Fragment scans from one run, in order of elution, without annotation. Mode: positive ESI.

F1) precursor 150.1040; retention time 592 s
        MZ   Relative
   76.9645          3
  122.0712         18
  135.0815          4
  150.1038        100

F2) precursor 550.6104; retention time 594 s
        MZ   Relative
  124.0225         11
  180.0837         12
  181.0611         15
  191.0650         11
  192.0605         11
  193.0723         10
  195.0820         15
  209.0633          9
  221.1038         12
  237.0961         16
  253.9926         13
  265.0887         11
  271.1018         10
  287.0820          9
  291.1046         10
  293.1239         13
  298.3346        100
  299.3418         42
  329.1419         16
  349.1599          9
  365.1466         11
  367.1691         18
  369.1664          9
  381.1799         15
  383.1448         12
  385.1902         11
  391.1629         18
  451.2638         10
  466.9747         10
  493.2092         10
  496.2163          9
  547.2929         28
  547.3567         11
  547.3951         19
  547.4520         11
  548.3520         10

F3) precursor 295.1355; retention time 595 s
        MZ   Relative
   90.9470         36
   95.0203          8
  123.0081          4
  123.0185          6
  135.0539          7
  137.0400         14
  137.0753          7
  138.0384          5
  139.0630          5
  158.9427         33
  159.9422          6
  170.9933          5
  175.0527          5
  179.0453          7
  187.0893          5
  195.0789         13
  196.0840          5
  205.1438          6
  221.0926          5
  223.0773          6
  226.9381         16
  227.0087          5
  228.9937          5
  233.0897          5
  235.0744          8
  235.1171         25
  237.0939         18
  238.0804          6
  254.2705          9
  254.9699          5
  257.0651          5
  278.9547          5
  293.1290         14
  293.1580         10
  293.2077          5
  295.1390        100

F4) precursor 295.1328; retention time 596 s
        MZ   Relative
   90.9469        100
   91.9515         17
   97.0007         19
  123.0161         40
  139.1324         15
  139.9858         14
  141.0300         12
  146.9772         13
  158.9402         58
  164.0475         15
  170.9427         12
  173.1110         14
  178.0722         16
  179.0496         20
  180.0531         15
  181.0687         30
  190.0320         12
  195.0812         17
  195.1157         13
  207.0814         25
  209.0996         14
  218.0699         13
  219.1390         12
  222.1011         13
  226.9390         28
  227.0186         16
  227.0667         12
  227.9320         12
  235.0791         15
  235.1131         44
  236.0560         19
  237.0933         44
  238.0210         14
  293.1259         46
  293.1557         65
  293.1940         27

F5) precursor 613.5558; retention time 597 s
        MZ   Relative
   80.9148         10
  122.9525          9
  165.0312          8
  175.0109          9
  179.0190         11
  181.0663         21
  193.0667         16
  209.0646          9
  219.0033         10
  251.1104         12
  255.1230         10
  267.1063         12
  269.1518          9
  272.9551          9
  294.2675         10
  295.1322          9
  309.1503         12
  310.9167          8
  329.1573         12
  345.2251         10
  351.7040          9
  356.0640         14
  356.9764          8
  367.1539         12
  368.1665          9
  369.1796         14
  383.0508          9
  393.2443          8
  444.2157          9
  549.2259         15
  572.9875         10
  610.3434         23
  611.3444         58
  611.5707          9
  611.9377          8
  613.5569        100

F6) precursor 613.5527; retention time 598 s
        MZ   Relative
   95.0188          9
  158.9440         13
  172.9951         17
  179.0471         14
  181.0594         11
  187.0499          9
  197.0002          9
  197.0650         22
  206.8717          9
  221.0207          8
  226.9265         12
  237.0965          9
  239.0670         25
  245.0958         12
  258.9394          8
  286.1538         10
  295.0969          8
  303.1050         10
  303.9796         11
  309.1121          9
  325.1409          9
  352.0549          8
  353.1887         10
  362.1084         10
  371.1618         11
  445.1472         11
  447.1722         11
  461.1904          9
  479.2287          8
  483.2689          8
  562.4495          9
  610.3441         35
  611.3143         20
  611.3640         28
  611.6366          9
  613.5530        100

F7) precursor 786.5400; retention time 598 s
        MZ   Relative
  117.0634          9
  122.0710         59
  123.0719         15
  124.0609        100
  125.0619         10
  130.1397          9
  184.8623          9
  209.1047         10
  215.0052          8
  250.1712          9
  253.0921          9
  267.0760          9
  267.1150          8
  268.1135          8
  271.0117          8
  275.0755          8
  291.0458         10
  323.1610          8
  339.1291         11
  367.1528          8
  369.0028          9
  413.1813         11
  439.1985         11
  495.2164          8
  495.2588         22
  551.3411         12
  585.0323          8
  608.3898          9
  662.5230         11
  663.4578         27
  664.4629         18
  687.3066          9
  747.0073         17
  763.5789          8
  783.6937          8
  784.6793          8

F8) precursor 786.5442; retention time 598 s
        MZ   Relative
  122.0706         53
  124.0609        100
  125.0686         14
  196.8459          6
  231.0545          6
  237.0476          6
  237.0950          6
  243.0462          7
  256.1255          7
  261.0545         10
  267.1458         10
  270.9839         12
  321.0583          7
  325.1462          9
  344.8659          7
  366.1856          6
  381.1910         11
  391.1936          8
  422.1151          7
  437.2095         10
  455.2319          6
  483.2422          9
  495.2614         12
  496.2758         11
  510.2671          6
  543.4243          8
  551.3212         11
  555.3015          6
  607.3929          6
  608.3914          9
  663.4365         14
  663.4689         22
  664.4563         14
  687.5746          6
  783.1912          7
  783.4133          7

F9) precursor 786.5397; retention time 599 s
        MZ   Relative
  122.0700         66
  123.0728         21
  124.0611        100
  125.0464          7
  125.0639         20
  130.1419          8
  166.9832          5
  172.1684          6
  194.1029         10
  207.0051          6
  216.9027         11
  221.0967          5
  247.9745          5
  279.1093          6
  307.0448          5
  308.0061          5
  327.0631         10
  336.0504          5
  369.1493          6
  409.1765          6
  439.0835          6
  439.2014          7
  495.2634         19
  514.3280          7
  552.3375          6
  553.3356          6
  597.1696          6
  607.3844         16
  622.5731          5
  663.4497         46
  664.4628         13
  665.4698          8
  704.3851          6
  753.2252          5
  783.4689          5
  783.6859         15

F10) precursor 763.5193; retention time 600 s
        MZ   Relative
   98.0427          6
  101.0419        100
  102.0466         12
  102.0963         10
  103.0664          6
  137.0341          7
  146.9817          6
  179.0500          6
  180.0642          7
  195.9624          7
  200.9344          7
  211.1117          5
  216.8989          5
  221.1048          8
  238.0940          6
  265.0437          7
  268.1121         10
  315.1765          5
  321.1194          7
  334.8589          7
  349.1497          6
  352.1815          6
  361.1833          7
  368.1653          6
  399.2029         11
  419.3044          7
  446.9309          6
  526.9648          6
  551.2945          7
  580.0629          6
  607.3842          6
  616.3333          7
  727.3074          7
  761.3732          9
  761.4788          6
  763.5162          9

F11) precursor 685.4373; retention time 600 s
        MZ   Relative
  685.4374        100

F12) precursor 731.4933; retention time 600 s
        MZ   Relative
  184.0339          2
  191.0051          3
  195.0874          3
  349.1524          4
  384.1981          2
  393.2090          3
  425.2028          2
  432.2787          2
  439.2006          3
  585.5531          2
  663.4446          2
  685.4427          6
  686.4401         48
  687.4437        100
  688.4474         25
  689.4460          5
  689.7136          2
  701.5220          2
  704.4550          2
  705.4896          4
  728.4659          3
  728.5878          2
  729.5048          2
  729.6356          4
  731.4911          5

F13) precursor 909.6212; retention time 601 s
        MZ   Relative
  124.0608         84
  125.0622          2
  189.0836          4
  195.0796          2
  206.1136          4
  207.0093          2
  245.0822          3
  247.1502        100
  248.1530         11
  249.1379          4
  249.1583          4
  250.0566          3
  250.1295          2
  250.1694          4
  251.1106          4
  271.0959          3
  275.0373          2
  292.9841          2
  308.1369          2
  323.1339          2
  412.1767          2
  435.2261          3
  443.2237          3
  487.1436          2
  501.2955          2
  614.4198          2
  649.1135          3
  681.6475          3
  685.4353          5
  686.4312          6
  743.5522          3
  771.3351          3
  790.9921          2
  817.7064          3
  905.6147          4
  905.7498          3

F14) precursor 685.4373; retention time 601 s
        MZ   Relative
  685.4370        100

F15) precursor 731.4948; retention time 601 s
        MZ   Relative
  123.0148          4
  295.1535          2
  439.2023          3
  511.9718          2
  685.4247          2
  686.4408         71
  687.4451        100
  688.4517         24
  689.4476          3
  728.4776          3
  729.3929          2
  731.4964          3

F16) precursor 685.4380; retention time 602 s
        MZ   Relative
  685.4381        100

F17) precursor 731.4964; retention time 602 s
        MZ   Relative
  140.0427          2
  158.9465          3
  216.8986          3
  226.9322          3
  298.1155          2
  298.8905          2
  323.1355          2
  353.1831          4
  368.0594          3
  372.9842          2
  395.1628          2
  409.2552          2
  664.5222          2
  673.4808          3
  685.4372          3
  686.4414         67
  687.4436        100
  688.4428         25
  689.4542          3
  727.4691          2
  729.3210          4
  731.4897          9

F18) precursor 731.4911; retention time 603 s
        MZ   Relative
  123.0176          6
  140.9053          3
  146.8930          3
  158.9445          4
  166.9076          3
  188.9896          3
  200.9842          4
  207.0895          4
  226.9326          6
  249.1033          3
  267.1356          4
  294.1912          4
  298.1814          4
  304.8836          4
  343.1724          4
  351.1629          4
  357.1869          5
  375.2286          4
  379.3999          5
  410.2229          4
  417.3357          7
  543.4456          3
  551.3248          6
  552.3311          5
  565.2649          4
  598.0448          4
  606.4609          3
  685.4326          6
  686.4417         61
  687.4432        100
  688.4512         25
  728.1951          3
  728.6178          4
  729.3030          4
  729.3649          4
  729.5868          7

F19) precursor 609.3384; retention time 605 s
        MZ   Relative
  106.9818          4
  116.1176          4
  120.9598          4
  139.0496          4
  158.9502          5
  177.0717          6
  194.0826          4
  195.0757          4
  198.9755          4
  207.0051          5
  209.0649          5
  211.0767          5
  215.0616          4
  216.9029          4
  233.1947          5
  251.1126          4
  263.0382          4
  297.1356          5
  321.1906          5
  322.1681          4
  326.9437          4
  341.1236          4
  351.1352          4
  367.1645          5
  401.1754          4
  409.1761          4
  437.2232          4
  479.2598          6
  491.0554          4
  575.2325          4
  606.3151          5
  606.9764          6
  607.2337          4
  607.2781          4
  607.3423         12
  609.3416        100

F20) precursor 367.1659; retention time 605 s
        MZ   Relative
  123.0165         28
  123.0535         12
  124.9083         10
  127.0474         15
  151.0181         12
  161.9919         10
  163.0554         19
  164.0618         11
  168.9616         11
  172.9953          9
  177.0679         14
  179.0449         17
  179.0822         22
  180.0504         10
  181.0631         30
  193.0758         15
  195.0486         10
  207.0786         11
  209.0631         16
  226.9376         10
  233.0232         14
  237.0954         20
  241.1747          9
  264.1135         12
  268.1039         12
  277.1179         10
  293.1172         13
  307.1016          9
  307.1408         11
  309.1159         23
  310.1651         14
  311.0767         10
  321.2320          9
  365.1351         35
  365.1924         29
  367.1640        100

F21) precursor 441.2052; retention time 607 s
        MZ   Relative
   79.9910         26
   97.0330         21
  151.0155         20
  165.9929         21
  181.0629         26
  193.0163         34
  193.0630         23
  195.0462         22
  197.0570         22
  207.0770         21
  208.8786         25
  221.1399         20
  237.0926         45
  237.1321         25
  239.9535         21
  250.0937         23
  251.0701         21
  253.1271         23
  253.1611         21
  255.1074         34
  257.1389         21
  266.1694         27
  283.0999         23
  284.9603         21
  303.0320         23
  304.9716         29
  309.1483         23
  311.0788         21
  317.1884         24
  323.1506         29
  396.2291         22
  438.2989         27
  439.1939         75
  439.2242         97
  439.2780         64
  441.2004        100

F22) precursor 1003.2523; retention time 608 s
        MZ   Relative
   96.8918          8
  123.0173         13
  224.0470         11
  225.0622          9
  231.0577         12
  240.0380          8
  283.0335         12
  299.0495         15
  301.0636          8
  303.1577         11
  309.1242         15
  323.1354         10
  355.0592         17
  357.0742          9
  371.1029          8
  373.0941         12
  374.0829         10
  375.0963         10
  389.3263         10
  414.1657          9
  429.0801         10
  429.1045          8
  449.1173          8
  458.2398          8
  505.1030         13
  565.2543          8
  584.6719         10
  654.1688          9
  736.4709         10
  831.9705          9
  912.6910         15
  912.7413          9
 1000.8079          9
 1001.2869         13
 1001.5143         11
 1003.2570        100

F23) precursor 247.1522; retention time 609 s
        MZ   Relative
   80.9158          3
  124.0606        100
  125.0646         13
  148.0628          5
  165.0931          2
  189.0943          3
  206.1218          5
  247.1533         11

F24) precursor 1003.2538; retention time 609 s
        MZ   Relative
  120.9578         19
  154.0337         15
  184.8691         16
  185.9559         18
  203.0076         20
  225.0272         16
  226.9360         56
  237.0386         15
  251.0792         20
  265.0063         15
  267.9904         15
  268.9633         18
  288.1467         17
  291.1083         23
  300.0565         20
  309.1622         19
  311.0952         16
  321.1664         18
  326.0674         16
  345.1415         24
  355.1546         18
  357.0576         20
  372.1042         15
  373.0871         16
  381.1477         15
  464.2567         25
  493.2366         17
  507.1286         15
  519.1569         20
  603.2039         17
  703.3989         15
  838.5917         16
  999.5405         20
 1001.2874         22
 1001.5197         19
 1003.2557        100

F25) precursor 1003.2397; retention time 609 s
        MZ   Relative
  162.0003         24
  180.0220         31
  184.9587         30
  193.0598         24
  207.0379         23
  279.1111         24
  297.0490         27
  337.1287         31
  339.2119         24
  341.1413         23
  351.1451         23
  351.1745         25
  366.9067         34
  371.0990         43
  371.1434         29
  372.0599         26
  381.1313         23
  390.8006         24
  439.1220         24
  446.1157         31
  469.2445         27
  542.3071         25
  556.0778         27
  563.1036         28
  609.3530         25
  613.2878         26
  633.1774         24
  713.7288         24
  848.5955         25
  874.8080         35
  939.9212         25
  999.2202         26
  999.3006         23
 1000.5597         31
 1001.3176         22
 1003.2510        100

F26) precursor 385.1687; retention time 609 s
        MZ   Relative
   80.9156         27
   95.0195         18
  110.0046         16
  123.0161         61
  137.0333         48
  137.0708         16
  140.0471         24
  149.0327         18
  152.0602         21
  163.0539         18
  179.0906         22
  181.0603         26
  183.0425         43
  191.0094         32
  197.0606         64
  211.0765         21
  212.0759         17
  216.9048         23
  218.9062         18
  218.9485         16
  225.0960         16
  250.1686         17
  255.0966         16
  268.1461         16
  295.1266         16
  302.1342         20
  315.1811         25
  317.0872         17
  323.1299         16
  323.1613         16
  327.1288         24
  327.2874         19
  338.0628         17
  383.0971         18
  383.1621        100
  383.1947         71

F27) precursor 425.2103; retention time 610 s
        MZ   Relative
   80.9130          8
  123.0157          8
  124.0609         10
  135.0522          8
  137.0329          9
  177.0482          8
  177.0648         10
  181.0649         25
  191.0106         17
  191.0506         15
  193.0630         10
  195.0406         11
  195.1241         10
  197.0627         15
  206.9292          9
  209.0605         23
  218.8976         10
  235.1122         11
  237.0937         30
  251.0759          9
  255.1408         10
  256.9499          8
  277.1262         13
  279.1172          9
  293.1280         14
  295.1416         15
  297.0774         10
  309.1148          8
  357.1905          9
  365.1787         10
  369.1660         11
  423.1959         64
  423.2235         45
  423.2704         11
  423.3067          8
  425.2101        100

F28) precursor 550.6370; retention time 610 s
        MZ   Relative
   80.9154          7
  113.0291          6
  123.0161          6
  163.9904          6
  179.1153          7
  206.0326          6
  218.0642          5
  225.0537          5
  227.0517          6
  237.0860          5
  249.0976          7
  255.1025          5
  287.0804          5
  288.8835          6
  293.1309          5
  296.3140          9
  298.3342        100
  299.3335         25
  307.1342          7
  333.1139          5
  335.1584          5
  349.1221          6
  349.1953          6
  350.1668          7
  352.0981          5
  361.2687          9
  365.1575          6
  414.2851          5
  456.4209          7
  475.2452          6
  477.2859          5
  489.2307          7
  491.2697          6
  547.3057          7
  547.4024          9
  548.3157          9

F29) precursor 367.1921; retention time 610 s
        MZ   Relative
   90.9445         26
  123.0151         24
  124.0573         21
  125.0254         19
  135.0545         16
  163.0488         25
  165.0294         29
  179.0531         31
  181.0603         34
  186.9863         20
  193.0648         29
  194.0713         18
  209.0603         40
  210.0736         17
  215.0499         15
  235.0573         17
  236.1065         15
  237.0953         45
  240.9874         17
  252.1139         15
  252.8656         17
  264.1165         19
  268.1960         15
  268.3033         20
  279.1410         22
  296.9949         16
  301.1616         17
  305.1273         25
  305.2628         19
  307.1000         16
  307.1468         24
  307.1725         24
  308.0641         18
  308.1497         16
  365.1440         33
  365.1837        100

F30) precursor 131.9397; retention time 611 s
        MZ   Relative
   86.0668          5
  103.9274         17
  105.9337          5
  116.9465          4
  121.9392        100
  122.9348          3
  123.9444          4
  131.9369         77

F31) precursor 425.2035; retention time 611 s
        MZ   Relative
   80.9161         12
   82.9166         13
   90.9504         11
  101.0411          7
  123.0151          8
  133.0778          7
  137.0309          8
  144.9635          7
  151.0220          7
  164.0581         11
  177.0654          9
  181.0327          7
  181.0654         14
  211.0739          8
  219.0843          6
  221.0980         15
  223.1135          7
  226.9390         12
  230.9924          7
  239.0797         11
  255.1269         11
  256.1239          7
  258.8781          9
  295.1855          9
  297.1103         11
  327.1413          8
  349.1537         10
  352.1999          7
  353.1834          7
  355.1455          9
  363.1679         12
  365.2227          8
  423.1895         44
  423.2271         36
  423.3405          8
  425.2079        100

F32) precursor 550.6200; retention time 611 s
        MZ   Relative
  126.0013          1
  159.9805          1
  167.1338          1
  170.9426          1
  181.0477          1
  206.9963          1
  223.0749          1
  235.0408          1
  259.1221          1
  272.1346          1
  296.3311          1
  298.3363         13
  299.2909          1
  299.3403          3
  305.1191          1
  309.1229          1
  310.1546          1
  317.1672          1
  321.1541          1
  347.1411          1
  355.0714          1
  375.2905          1
  395.1635          1
  414.1778          1
  423.2046          1
  433.2594          1
  437.0309          1
  467.2819          1
  468.9557          1
  475.0001          1
  484.9608          1
  485.2782          1
  507.2249          1
  547.2730          1
  547.3655          1
  550.6265        100

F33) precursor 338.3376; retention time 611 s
        MZ   Relative
   82.9109         10
   83.0516         15
   86.0305          9
   97.0730         15
  100.0459         12
  109.0751          9
  110.0783          9
  111.0526          9
  111.0886         15
  123.0159         11
  137.0337          9
  156.1181          9
  156.1629         11
  162.9613          9
  163.0513          9
  177.0746          9
  185.1491          9
  191.1602          9
  203.0447         10
  205.0270         22
  209.0633         17
  220.0905         10
  232.9678         10
  251.0853         12
  255.0096         11
  266.2369          9
  269.0923         10
  271.0421         10
  271.0989         10
  281.0829          9
  282.2715         11
  320.2793          9
  321.3065         33
  336.1778         15
  336.2216         18
  338.3342        100

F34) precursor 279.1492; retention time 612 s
        MZ   Relative
   80.9148         23
  104.9647         34
  162.9789         32
  166.0089         34
  182.9808         27
  196.1156         28
  206.0740         44
  209.1101         40
  219.0104         35
  221.0418         25
  221.0959         42
  221.2106         30
  222.1323         21
  235.1098         42
  238.2364         29
  240.2591         78
  247.0796         29
  277.0912         76
  277.1695        100

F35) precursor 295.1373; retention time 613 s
        MZ   Relative
   80.9164          7
   88.9920          9
   90.9464        100
  123.0155         14
  124.0155         11
  126.9513          8
  137.0355          9
  138.0618         12
  149.0016         13
  158.9422         65
  160.9467         10
  163.0598          7
  171.0580          8
  172.0659          8
  177.0682          6
  179.0477          8
  179.0857          7
  183.0474          5
  195.0816          9
  199.1314          7
  221.0659         10
  221.0990         10
  222.0734          7
  223.0756         16
  226.9365         35
  233.0978         15
  235.1102         15
  237.0909         51
  238.0961          6
  239.1015         10
  248.9668          9
  252.2551         10
  270.9660          8
  292.3506          4
  293.0878          8
  293.1242          6

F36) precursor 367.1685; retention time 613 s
        MZ   Relative
   80.9156         25
  111.0129         17
  119.0605         19
  123.0164         35
  132.9630         20
  136.0229         23
  137.0312         45
  146.9789         34
  155.0835         15
  162.9771         19
  164.0572         15
  179.0478         20
  179.0813         26
  181.0609         37
  183.0421         23
  191.0100         22
  194.0711         16
  197.0648         16
  211.0712         19
  224.0752         22
  237.0848         43
  246.9600         16
  260.1213         15
  274.1300         17
  279.1007         17
  291.1279         16
  293.1305         29
  294.1375         19
  297.0855         18
  305.1579         18
  307.1732         24
  311.1371         21
  313.1366         18
  320.2056         16
  365.1410         69
  365.1854        100

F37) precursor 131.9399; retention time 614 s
        MZ   Relative
   86.0650          4
  103.9274          8
  121.9400        100
  123.9344          2
  131.9370         53

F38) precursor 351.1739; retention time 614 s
        MZ   Relative
   80.9161         44
   90.9462         29
  107.9385         15
  122.0109         14
  123.0140         56
  137.0339         24
  146.0036         15
  163.0514         25
  176.9978         17
  179.0111         14
  180.9437         19
  181.0597         30
  193.0678         17
  216.9073         26
  221.0955         26
  226.9326         42
  227.9513         21
  233.0248         14
  235.1176         14
  237.0542         16
  237.0916         26
  266.9890         18
  278.0452         15
  285.1175         15
  290.1688         22
  291.0809         20
  291.1414         54
  293.1279         21
  293.1662         15
  311.1132         13
  314.1442         14
  315.2063         14
  331.1886         17
  349.1559         48
  349.1882        100
  349.2220         24

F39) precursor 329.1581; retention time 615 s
        MZ   Relative
   79.9926         16
   90.9455         22
   93.0403         18
  106.9243         14
  123.0203         15
  123.9184         16
  127.0862         12
  138.0455         40
  139.9603         18
  155.0665         18
  156.0900         14
  176.0089         18
  180.0557         10
  181.0611         16
  183.0441         30
  195.0817         13
  197.0602         30
  211.1864         12
  215.0138         16
  215.1025         15
  231.0824         13
  240.2558         14
  253.0336         15
  255.1040         96
  256.1081         42
  260.9265         16
  263.8800         13
  265.8733         14
  266.9532         11
  271.1018         30
  273.0941         18
  285.0565         12
  287.1487         19
  288.9662         11
  327.1637        100
  327.2252         14

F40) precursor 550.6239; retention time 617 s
        MZ   Relative
   80.9162          1
  127.0064          1
  154.0324          1
  158.9429          2
  175.0128          1
  179.0853          1
  191.0158          2
  191.0491          1
  197.0367          1
  201.0383          1
  216.9160          1
  224.9956          1
  237.0945          1
  239.2320          1
  245.0635          1
  250.1558          1
  251.0704          1
  261.1335          1
  296.3142          2
  298.3339         12
  299.3388          3
  320.1440          1
  337.0162          1
  363.1750          1
  366.1984          1
  417.0545          1
  423.1944          1
  425.5010          1
  471.9055          1
  489.3724          1
  524.6237          1
  528.2886          1
  531.8716          1
  547.3799          1
  547.4133          1
  550.6271        100

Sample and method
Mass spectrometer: maXis
Run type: blank
Dataset: 20200205 FecalKit LCMS Evaluation
